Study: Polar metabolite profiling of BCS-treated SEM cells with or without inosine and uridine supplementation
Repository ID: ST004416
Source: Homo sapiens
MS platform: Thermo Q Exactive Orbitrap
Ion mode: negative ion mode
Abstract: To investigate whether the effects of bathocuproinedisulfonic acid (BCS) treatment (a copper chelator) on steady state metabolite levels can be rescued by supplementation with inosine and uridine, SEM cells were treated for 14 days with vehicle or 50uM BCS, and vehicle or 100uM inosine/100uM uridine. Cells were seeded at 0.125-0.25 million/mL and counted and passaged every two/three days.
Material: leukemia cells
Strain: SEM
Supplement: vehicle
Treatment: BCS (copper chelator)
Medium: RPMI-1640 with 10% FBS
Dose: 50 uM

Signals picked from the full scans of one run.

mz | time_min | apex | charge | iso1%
379.069 | 6.71 | 2.1e5 | - | -
178.993 | 6.71 | 2.0e5 | - | -
409.079 | 6.71 | 1.4e5 | - | -
118.016 | 6.71 | 1.0e5 | - | -
350.054 | 6.73 | 6.8e5 | - | -
117.021 | 6.73 | 5.9e5 | - | -
71.014 | 6.73 | 5.2e5 | - | -
413.074 | 6.73 | 4.6e5 | - | -
405.085 | 6.73 | 4.6e5 | - | -
394.068 | 6.73 | 4.1e5 | - | -
377.053 | 6.73 | 3.3e5 | - | -
399.095 | 6.73 | 2.8e5 | - | -
263.041 | 6.73 | 2.1e5 | - | -
391.088 | 6.73 | 1.8e5 | - | -
207.030 | 6.73 | 1.3e5 | - | -
439.090 | 6.73 | 1.1e5 | - | -
334.058 | 6.73 | 1.1e5 | - | -
412.077 | 6.73 | 1.1e5 | - | -
393.049 | 6.73 | 1.1e5 | - | -
207.015 | 6.73 | 8.7e4 | - | -
361.058 | 6.73 | 8.5e4 | - | -
84.009 | 6.73 | 8.1e4 | - | -
353.053 | 6.75 | 1.4e6 | - | -
249.043 | 6.75 | 8.8e5 | - | -
277.037 | 6.75 | 6.1e5 | - | -
378.048 | 6.75 | 6.1e5 | - | -
196.055 | 6.75 | 5.6e5 | - | -
449.074 | 6.75 | 5.0e5 | - | -
433.079 | 6.75 | 4.7e5 | - | -
477.069 | 6.75 | 4.7e5 | - | -
641.017 | 6.75 | 2.3e5 | - | -
323.079 | 6.75 | 2.1e5 | - | -
351.074 | 6.75 | 1.9e5 | - | -
276.041 | 6.75 | 1.6e5 | - | -
248.973 | 6.75 | 1.4e5 | - | -
362.054 | 6.75 | 1.1e5 | - | -
419.082 | 6.75 | 8.8e4 | - | -
224.003 | 6.75 | 8.8e4 | - | -
365.053 | 6.77 | 1.1e6 | 1 | 16
167.022 | 6.77 | 5.0e5 | - | -
